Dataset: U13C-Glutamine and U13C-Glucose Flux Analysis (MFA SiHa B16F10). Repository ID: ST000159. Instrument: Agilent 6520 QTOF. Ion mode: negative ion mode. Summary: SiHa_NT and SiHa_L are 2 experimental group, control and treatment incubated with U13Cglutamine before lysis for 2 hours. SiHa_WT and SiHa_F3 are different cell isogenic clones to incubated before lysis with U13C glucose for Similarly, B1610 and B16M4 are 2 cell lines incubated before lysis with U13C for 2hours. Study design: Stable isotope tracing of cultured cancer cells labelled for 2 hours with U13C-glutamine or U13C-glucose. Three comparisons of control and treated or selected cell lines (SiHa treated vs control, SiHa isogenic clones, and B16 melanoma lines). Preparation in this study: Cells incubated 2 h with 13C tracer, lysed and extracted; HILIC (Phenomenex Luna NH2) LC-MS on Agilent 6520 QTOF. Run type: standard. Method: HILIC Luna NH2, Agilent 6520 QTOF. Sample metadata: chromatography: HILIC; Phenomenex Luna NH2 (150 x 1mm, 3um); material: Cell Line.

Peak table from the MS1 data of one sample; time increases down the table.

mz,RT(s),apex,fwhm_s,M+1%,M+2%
212.075,1935,9.5e2,7,-,-
388.812,1935,8.2e2,8,-,-
192.070,1936,1.3e3,44,-,-
209.067,1936,8.6e2,15,-,-
141.015,1936,7.9e2,22,-,-
435.085,1937,1.4e3,5,-,-
294.891,1940,7.7e2,15,-,-
205.161,1940,7.1e2,19,-,-
325.029,1941,1.4e3,45,-,-
176.928,1941,7.4e2,36,-,-
202.052,1941,7.3e2,8,-,-
318.151,1943,1.0e3,8,-,-
517.090,1943,7.2e2,27,-,-
249.031,1945,1.4e3,6,-,-
291.097,1945,7.7e2,24,-,-
364.887,1945,7.7e2,71,-,-
439.115,1946,1.4e3,81,23,-
407.163,1946,8.3e2,11,-,-
465.154,1947,1.5e3,8,-,-
261.056,1947,8.8e2,26,-,-
234.921,1948,1.2e3,5,-,-
354.855,1948,9.2e2,43,-,-
209.933,1948,8.7e2,22,-,-
465.146,1950,1.4e3,6,-,-
535.808,1950,9.9e2,16,-,-
600.235,1950,7.6e2,57,-,-
334.143,1951,9.3e2,31,-,-
241.218,1951,8.2e2,37,-,-
214.913,1951,8.1e2,99,-,-
442.137,1952,9.8e2,62,-,-
171.139,1953,1.1e3,49,-,-
318.887,1953,1.0e3,45,-,-
312.985,1953,7.5e2,35,-,-
253.018,1954,1.6e3,35,-,-
234.925,1955,1.3e3,11,-,-
272.104,1955,7.6e2,8,-,-
350.112,1955,7.2e2,12,-,-
254.907,1955,7.0e2,40,-,-
354.850,1956,7.2e2,9,-,-
266.153,1957,1.5e3,10,-,-
199.169,1957,8.6e2,29,-,-
202.055,1957,8.2e2,26,-,-
186.972,1958,9.1e2,17,-,-
195.032,1959,8.6e2,25,-,-
261.127,1959,8.4e2,27,-,-
535.808,1960,8.1e2,36,-,-
274.880,1961,9.1e2,12,-,-
272.101,1961,7.2e2,8,-,-
174.059,1962,1.5e3,112,-,-
209.069,1962,1.1e3,36,-,-
171.136,1962,9.0e2,15,-,-
176.929,1963,7.2e2,45,-,-
414.876,1964,1.5e3,13,-,-
267.146,1964,8.6e2,71,-,-
347.102,1964,7.1e2,19,-,-
253.020,1965,1.3e3,18,-,-
150.934,1965,1.2e3,34,-,-
291.103,1965,8.2e2,23,-,-
264.010,1966,8.4e2,7,-,-
234.921,1968,1.4e3,9,-,-
209.931,1968,7.8e2,10,-,-
290.065,1968,7.4e2,22,-,-
353.142,1968,7.2e2,18,-,-
233.049,1969,1.5e3,8,-,-
261.055,1969,9.3e2,6,-,-
409.237,1970,1.0e3,26,-,-
318.150,1970,9.7e2,17,-,-
277.121,1970,8.0e2,7,-,-
377.186,1970,7.4e2,22,-,-
393.285,1971,7.3e2,15,-,-
277.116,1972,7.5e2,19,-,-
727.991,1973,1.2e3,6,-,-
241.217,1973,9.7e2,12,-,-
827.984,1973,9.0e2,4,-,-
141.016,1973,8.7e2,30,-,-
312.899,1973,8.5e2,9,-,-
600.240,1975,8.0e2,23,-,-
318.147,1976,1.4e3,27,-,-
338.893,1977,1.5e3,8,-,-
334.142,1977,9.4e2,23,-,-
380.901,1977,7.2e2,24,-,-
205.158,1977,7.2e2,37,-,-
436.968,1978,1.1e3,32,-,-
211.076,1979,1.7e3,9,-,-
134.973,1979,8.1e2,73,-,-
264.007,1980,9.0e2,15,-,-
209.933,1982,8.4e2,19,-,-
115.076,1982,7.5e2,45,-,-
304.057,1982,7.2e2,7,-,-
329.094,1983,1.2e3,17,-,-
373.085,1983,1.1e3,8,-,-
335.038,1983,1.0e3,23,-,-
407.155,1985,8.0e2,53,-,-
319.149,1986,7.1e2,13,-,-
312.903,1987,8.4e2,36,-,-
519.109,1987,7.2e2,100,-,-
476.838,1988,1.4e3,61,-,-
338.897,1988,1.3e3,69,-,-
291.101,1988,9.4e2,17,-,-
358.878,1989,7.2e2,77,-,-
